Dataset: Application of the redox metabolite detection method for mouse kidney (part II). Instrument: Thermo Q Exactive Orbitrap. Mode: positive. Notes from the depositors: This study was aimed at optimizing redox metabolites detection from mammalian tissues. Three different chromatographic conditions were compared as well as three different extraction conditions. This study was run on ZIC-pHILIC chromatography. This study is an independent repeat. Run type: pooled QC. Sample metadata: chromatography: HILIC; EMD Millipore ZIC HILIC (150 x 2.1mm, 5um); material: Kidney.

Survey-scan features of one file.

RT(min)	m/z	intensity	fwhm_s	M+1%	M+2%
4.36	376.060	4.2e4	13	-	-
4.38	280.105	6.2e4	59	-	-
4.38	159.157	4.7e4	25	-	-
4.40	240.036	4.8e4	12	-	-
4.40	215.103	4.2e4	19	-	-
4.43	130.050	1.2e5	27	-	-
4.43	438.061	5.6e4	22	-	-
4.43	388.394	5.5e4	86	-	-
4.43	165.114	4.6e4	13	-	-
4.45	862.786	4.3e4	16	-	-
4.45	217.107	4.1e4	18	-	-
4.48	339.264	3.2e5	77	-	-
4.48	137.059	1.9e5	21	-	-
4.48	905.836	1.4e5	71	79	-
4.48	879.820	1.1e5	75	45	-
4.48	931.852	1.1e5	56	74	-
4.48	271.092	1.1e5	21	-	-
4.48	263.070	9.6e4	40	-	-
4.48	852.799	8.6e4	62	-	-
4.48	417.040	7.9e4	102	-	-
4.48	928.833	7.7e4	64	69	-
4.48	810.754	7.4e4	106	-	-
4.48	297.181	6.9e4	30	-	-
4.48	209.059	6.8e4	33	-	-
4.48	446.122	6.1e4	21	-	-
4.48	600.520	5.5e4	71	-	-
4.48	178.053	5.5e4	10	-	-
4.48	448.350	5.3e4	12	-	-
4.48	550.218	5.1e4	18	-	-
4.48	825.773	4.9e4	16	-	-
4.48	864.801	4.9e4	38	-	-
4.48	424.363	4.6e4	15	-	-
4.48	193.122	4.5e4	41	-	-
4.48	473.321	4.3e4	21	-	-
4.48	229.086	4.2e4	12	-	-
4.48	312.228	3.9e4	18	-	-
4.48	442.939	3.5e4	12	-	-
4.50	143.082	1.7e5	22	-	-
4.50	119.035	5.7e4	30	-	-
4.50	246.145	5.2e4	46	-	-
4.50	358.234	5.2e4	30	-	-
4.50	294.206	4.5e4	9	-	-
4.50	476.199	3.7e4	18	-	-
4.53	838.786	5.8e4	31	-	-
4.53	346.222	5.6e4	47	-	-
4.53	240.134	4.2e4	10	-	-
4.55	203.103	1.5e5	25	-	-
4.55	136.058	6.9e4	10	-	-
4.55	155.154	6.6e4	52	-	-
4.55	290.059	6.2e4	18	-	-
4.55	311.037	4.8e4	15	-	-
4.55	215.139	4.3e4	10	-	-
4.55	305.252	3.5e4	12	-	-
4.55	168.138	3.5e4	18	-	-
4.58	217.082	2.5e5	19	-	-
4.58	245.059	1.9e5	33	-	-
4.58	247.227	4.7e4	27	-	-
4.58	138.091	4.0e4	16	-	-
4.58	223.096	3.7e4	10	-	-
4.60	260.149	2.2e5	25	-	-
4.60	930.849	1.8e5	59	-	-
4.60	138.055	7.2e4	58	-	-
4.60	128.071	4.9e4	21	-	-
4.60	220.199	4.2e4	25	-	-
4.63	417.114	1.2e5	28	-	-
4.63	382.034	1.2e5	22	-	-
4.63	457.222	8.3e4	25	-	-
4.63	804.945	7.8e4	18	-	-
4.63	434.146	7.1e4	22	-	-
4.63	492.454	5.2e4	27	-	-
4.63	518.433	4.9e4	28	-	-
4.63	360.978	4.4e4	38	-	-
4.63	186.185	4.4e4	49	-	-
4.63	74.060	4.3e4	16	-	-
4.63	170.165	4.2e4	16	-	-
4.65	408.972	1.7e5	24	-	-
4.65	206.048	1.3e5	22	-	-
4.65	245.149	5.1e4	36	-	-
4.65	424.946	4.9e4	18	-	-
4.65	199.071	4.7e4	10	-	-
4.65	370.432	3.8e4	19	-	-
4.68	173.092	5.9e4	21	-	-
4.68	129.091	4.8e4	28	-	-
4.68	156.102	4.5e4	27	-	-
4.70	418.108	1.8e5	28	-	-
4.70	182.030	1.2e5	22	-	-
4.70	146.081	7.7e4	27	-	-
4.70	169.170	4.9e4	35	-	-
4.70	147.080	4.4e4	10	-	-
4.73	371.101	5.0e4	22	-	-
4.73	471.106	4.6e4	13	-	-
4.73	612.183	4.6e4	19	-	-
4.73	114.070	3.9e4	6	-	-
4.73	159.157	3.7e4	12	-	-
4.75	235.154	3.8e4	15	-	-
4.78	166.073	3.4e5	24	-	-
4.78	438.093	1.3e5	27	-	-
4.78	308.118	1.1e5	36	-	-
4.78	151.012	6.8e4	71	-	-
4.78	115.063	6.7e4	16	-	-
4.78	136.048	4.6e4	6	-	-
4.78	91.054	4.2e4	19	-	-
4.78	74.060	4.2e4	13	-	-
4.78	112.051	4.2e4	19	-	-
4.78	165.114	3.7e4	13	-	-
4.80	226.082	3.0e5	22	-	-
4.80	146.118	1.8e5	24	-	-
4.80	415.099	1.6e5	25	-	-
4.80	255.145	9.2e4	36	-	-
4.80	74.099	5.1e4	10	-	-
4.80	183.138	4.4e4	18	-	-
4.80	448.350	4.2e4	13	-	-
4.82	301.049	3.9e5	39	-	-
4.82	242.223	1.3e5	70	-	-
4.82	285.156	1.1e5	25	-	-
4.82	227.125	7.0e4	12	-	-
4.82	158.081	5.3e4	30	-	-
4.82	164.136	3.7e4	18	-	-
4.85	149.117	1.1e5	207	-	-
4.85	181.053	7.1e4	22	-	-
4.85	193.083	4.9e4	10	-	-
4.85	324.217	4.3e4	15	-	-
4.87	74.098	7.0e4	37	-	-
4.87	142.123	6.4e4	118	-	-
4.87	224.186	6.4e4	69	-	-
4.87	147.984	4.5e4	56	-	-
4.90	241.154	2.9e5	31	-	-
4.90	298.115	2.3e5	22	-	-
4.90	685.014	1.7e5	19	31	-
4.90	149.060	1.3e5	27	-	-
4.90	273.253	8.6e4	99	-	-
4.90	437.081	6.7e4	21	-	-
4.90	139.075	5.9e4	58	-	-
4.90	144.066	5.8e4	40	-	-
4.90	210.050	5.2e4	13	-	-
4.90	838.784	5.0e4	10	-	-
4.90	302.052	4.9e4	19	-	-
4.90	736.576	4.8e4	16	-	-
4.90	109.101	4.8e4	19	-	-
4.90	121.065	4.2e4	12	-	-
4.90	907.849	4.0e4	16	-	-
4.92	129.105	3.2e5	19	-	-
4.92	289.040	1.8e5	21	-	-
4.92	201.087	1.8e5	37	-	-
4.92	208.100	1.4e5	22	-	-
4.92	318.191	1.3e5	25	-	-
4.92	221.059	7.6e4	31	-	-
4.92	103.054	5.7e4	16	-	-
4.92	223.064	4.8e4	16	-	-
4.92	431.385	4.6e4	31	-	-
4.92	264.053	4.4e4	12	-	-
4.92	169.170	3.9e4	9	-	-
4.95	249.102	1.1e5	21	-	-
4.95	250.051	7.8e4	25	-	-
4.95	267.059	7.0e4	15	-	-
4.95	131.049	6.9e4	19	-	-
4.95	305.015	5.5e4	16	-	-
4.97	245.077	3.1e5	19	-	-
4.97	338.087	1.3e5	25	-	-
4.97	175.111	1.0e5	16	-	-
4.97	371.032	9.9e4	21	-	-
4.97	181.122	4.8e4	33	-	-
5.00	160.060	1.5e5	22	-	-
5.00	241.999	1.0e5	24	-	-
5.00	330.060	6.7e4	19	-	-
5.00	246.110	6.3e4	18	-	-
5.00	205.097	5.9e4	18	-	-
5.00	238.180	5.7e4	62	-	-
5.00	229.216	5.5e4	61	-	-
5.00	102.055	4.4e4	12	-	-
5.00	256.175	4.3e4	27	-	-
5.00	380.337	4.0e4	10	-	-
5.00	154.086	3.9e4	16	-	-
5.02	137.039	2.6e5	12	-	-
5.02	193.101	7.5e4	18	-	-
5.02	166.098	7.3e4	58	-	-
5.02	301.139	4.6e4	10	-	-
5.05	229.155	3.2e5	22	-	-
5.05	139.098	1.2e5	21	-	-
5.05	206.066	9.5e4	73	-	-
5.05	357.283	8.4e4	91	-	-
5.05	312.152	6.2e4	7	-	-
5.05	573.492	6.2e4	78	-	-
5.05	91.054	5.5e4	25	-	-
5.05	808.738	4.9e4	21	-	-
5.05	616.177	4.8e4	18	-	-
5.05	246.170	4.4e4	15	-	-
5.07	360.202	3.3e5	25	-	-
5.07	130.086	2.5e5	48	-	-
5.07	276.180	2.3e5	21	-	-
5.07	255.091	1.8e5	21	-	-
5.07	289.176	1.3e5	13	-	-
5.07	462.925	9.3e4	67	-	-
5.07	250.188	6.5e4	92	-	-
5.07	248.113	6.4e4	111	-	-
5.07	229.199	6.1e4	59	-	-
5.07	145.122	4.5e4	10	-	-
5.07	212.149	4.0e4	13	-	-
5.10	340.268	7.6e4	64	-	-
5.10	236.150	6.8e4	30	-	-
5.10	759.222	6.4e4	33	-	-
5.10	223.034	6.4e4	24	-	-
5.10	313.176	5.8e4	27	-	-
5.10	272.149	4.8e4	25	-	-
5.10	107.070	4.1e4	15	-	-
5.12	436.342	2.6e5	163	-	-
5.12	98.984	8.4e4	110	-	-
5.12	178.986	8.1e4	123	-	-
5.12	415.211	6.4e4	63	-	-
5.12	303.191	4.6e4	16	-	-
5.15	201.052	3.7e5	24	-	-
5.15	125.071	2.1e5	265	-	-
5.15	408.273	1.2e5	52	-	-
5.15	210.135	1.0e5	22	-	-
5.15	611.185	7.4e4	133	-	-
5.15	148.025	7.2e4	77	-	-
5.15	231.098	6.9e4	28	-	-
5.15	205.118	6.7e4	34	-	-
5.15	901.803	6.6e4	13	-	-
5.15	620.437	6.3e4	64	-	-
5.15	306.300	6.2e4	104	-	-
5.15	394.353	6.0e4	94	-	-
5.15	215.164	5.2e4	16	-	-
5.15	309.227	4.8e4	13	-	-
5.15	251.047	4.6e4	21	-	-
5.15	262.144	4.5e4	12	-	-
5.15	138.091	3.9e4	7	-	-
5.17	429.133	2.2e5	18	-	-
5.17	143.154	1.3e5	65	-	-
5.17	261.242	1.1e5	118	-	-
5.17	130.123	9.9e4	19	-	-
5.17	576.411	8.0e4	27	-	-
5.17	179.064	6.9e4	51	-	-
5.17	173.154	6.2e4	77	-	-
5.17	225.196	6.1e4	82	-	-
5.17	155.118	5.4e4	64	-	-
5.17	424.364	5.3e4	19	-	-
5.17	253.118	5.1e4	22	-	-
5.17	123.964	4.9e4	31	-	-
5.17	380.337	4.6e4	28	-	-
5.17	664.462	4.6e4	18	-	-
5.17	246.134	3.9e4	12	-	-
5.20	399.251	2.5e5	195	-	-
5.20	137.004	1.9e5	18	-	-
5.20	361.205	7.8e4	24	-	-
5.20	203.184	7.6e4	173	-	-
5.20	336.311	7.3e4	111	-	-
5.20	169.097	7.3e4	16	-	-
5.20	447.396	7.0e4	10	-	-
5.20	332.279	6.9e4	79	-	-
5.20	141.139	6.3e4	64	-	-
5.20	212.164	6.0e4	37	-	-
5.20	235.154	5.8e4	16	-	-
5.20	576.982	5.7e4	13	-	-
5.20	404.143	5.7e4	15	-	-
5.20	118.069	5.4e4	55	-	-
5.20	685.203	5.3e4	15	-	-
5.20	131.118	5.2e4	33	-	-
5.20	150.027	5.0e4	52	-	-
5.20	183.138	4.2e4	33	-	-
5.20	165.091	4.1e4	28	-	-
5.20	275.258	3.7e4	10	-	-
5.22	119.035	1.6e5	21	-	-
5.22	164.038	1.2e5	24	-	-
5.22	247.129	1.0e5	24	-	-
5.22	256.263	8.2e4	167	-	-
5.22	492.454	6.5e4	30	-	-
5.22	444.332	6.2e4	46	-	-
5.22	177.091	6.2e4	46	-	-
5.22	460.269	6.0e4	33	-	-
5.22	254.175	5.9e4	55	-	-
5.22	268.190	5.5e4	76	-	-
5.22	324.217	5.3e4	34	-	-
5.25	139.050	3.3e5	24	-	-
5.25	137.089	2.5e5	21	-	-
5.25	137.054	2.3e5	16	-	-
5.25	183.101	2.1e5	21	-	-
5.25	364.137	7.0e4	88	-	-
5.25	465.377	6.8e4	118	-	-
5.25	303.071	5.4e4	16	-	-
5.25	229.086	3.9e4	13	-	-
5.27	200.165	1.6e5	302	-	-
5.27	137.056	1.4e5	16	-	-
5.27	196.133	8.4e4	130	-	-
5.27	146.027	7.6e4	19	-	-
5.27	169.134	7.0e4	174	-	-
5.27	178.036	6.7e4	155	-	-
5.27	109.101	5.9e4	45	-	-
5.27	185.117	5.5e4	40	-	-
5.27	358.201	5.3e4	39	-	-
5.27	111.117	5.1e4	33	-	-
5.27	163.112	4.9e4	76	-	-
5.27	136.038	4.6e4	7	-	-
5.30	181.010	2.1e5	21	-	-
5.30	374.063	1.8e5	147	-	-
5.30	160.025	1.5e5	22	-	-
5.30	342.170	7.7e4	123	-	-
5.30	403.305	7.7e4	37	-	-
5.30	112.051	7.6e4	18	-	-
5.30	202.992	7.3e4	18	-	-
5.30	223.064	6.8e4	30	-	-
5.30	482.405	6.2e4	48	-	-
5.30	244.111	5.4e4	15	-	-
5.30	241.112	5.3e4	27	-	-
5.32	200.128	1.4e5	21	-	-
5.32	192.168	9.8e4	127	-	-
5.32	363.089	5.1e4	12	-	-
5.32	89.107	4.5e4	13	-	-
5.34	311.040	3.2e5	19	-	-
5.34	239.994	1.0e5	24	-	-
5.34	437.346	8.0e4	108	-	-
5.34	296.063	7.7e4	13	-	-
5.34	197.078	6.2e4	10	-	-
5.34	320.207	4.7e4	21	-	-
5.34	256.175	4.5e4	22	-	-
5.34	121.101	4.1e4	15	-	-
5.37	159.021	6.8e4	19	-	-
5.37	201.160	3.9e4	9	-	-
5.37	220.199	3.7e4	28	-	-
5.39	178.086	7.3e4	21	-	-
5.42	173.092	2.3e5	19	-	-
5.42	196.061	1.3e5	27	-	-
5.42	340.082	8.0e4	31	-	-
5.42	335.006	6.3e4	15	-	-
5.42	159.022	5.6e4	12	-	-
5.42	338.342	4.9e4	37	-	-
5.44	407.269	2.7e5	110	-	-
5.44	121.028	1.5e5	28	-	-
5.44	367.005	1.3e5	31	-	-
5.44	448.291	1.0e5	108	-	-
5.44	228.098	7.6e4	28	-	-
5.44	376.060	7.2e4	64	-	-
5.44	265.180	6.2e4	33	-	-
5.44	471.105	4.5e4	16	-	-
5.44	72.081	4.0e4	12	-	-
5.44	362.064	4.0e4	13	-	-
5.47	401.251	3.8e5	25	22	-
5.47	256.097	8.7e4	18	-	-
5.47	635.023	6.4e4	21	-	-
5.47	473.321	5.5e4	16	-	-
5.47	111.055	5.5e4	28	-	-
5.47	239.050	5.3e4	18	-	-
5.47	351.095	5.3e4	25	-	-
5.47	322.910	4.0e4	15	-	-
5.49	144.096	1.0e5	10	-	-
5.49	144.097	8.4e4	9	-	-
5.49	399.020	6.4e4	12	-	-
5.49	293.065	4.8e4	9	-	-
5.49	286.212	4.0e4	22	-	-
5.49	239.103	3.7e4	7	-	-
5.52	353.107	1.7e5	10	-	-
5.52	411.148	9.7e4	13	-	-
5.52	129.066	6.5e4	33	-	-
5.54	212.113	3.2e5	22	-	-
5.54	238.180	6.8e4	37	-	-
5.54	115.964	6.4e4	96	-	-
5.54	521.382	5.8e4	16	-	-
5.54	138.091	5.5e4	19	-	-
5.54	176.066	5.5e4	16	-	-
5.54	147.080	5.0e4	18	-	-
5.54	244.129	3.9e4	12	-	-
5.54	122.069	3.5e4	9	-	-
5.57	298.114	2.3e5	21	-	-
5.57	337.016	7.5e4	16	-	-
5.57	145.099	6.7e4	15	-	-
5.57	414.178	4.9e4	9	-	-
5.57	493.350	4.7e4	16	-	-
5.57	74.099	4.3e4	10	-	-
5.57	370.432	4.3e4	30	-	-
5.57	326.147	3.9e4	10	-	-
5.62	226.026	4.0e5	25	-	-
5.62	321.042	3.4e5	18	-	-
5.62	261.121	1.6e5	19	-	-
5.62	226.119	7.6e4	19	-	-
5.62	180.102	6.9e4	168	-	-
5.62	166.107	6.2e4	33	-	-
5.62	424.363	5.0e4	15	-	-
5.62	312.167	5.0e4	10	-	-
5.62	181.122	3.5e4	9	-	-
5.64	162.068	3.8e5	19	-	-
5.64	259.104	2.5e5	16	-	-
5.64	316.086	2.0e5	16	-	-
5.64	344.118	1.5e5	12	-	-
5.64	229.118	1.3e5	24	-	-
5.64	320.046	9.1e4	16	-	-
5.64	410.969	8.9e4	25	-	-
5.64	442.209	8.6e4	10	-	-
5.64	234.185	7.3e4	177	-	-
5.64	281.086	7.1e4	15	-	-
5.64	92.110	5.7e4	13	-	-
5.64	151.012	5.4e4	34	-	-
5.64	229.199	4.5e4	15	-	-
5.64	200.201	4.0e4	9	-	-
5.69	85.028	9.6e4	13	-	-
5.69	189.149	5.2e4	54	-	-
5.69	246.145	4.2e4	9	-	-
5.72	463.147	1.0e5	98	-	-
5.72	186.087	5.4e4	10	-	-
5.72	222.113	5.3e4	16	-	-
5.72	879.819	5.1e4	18	-	-
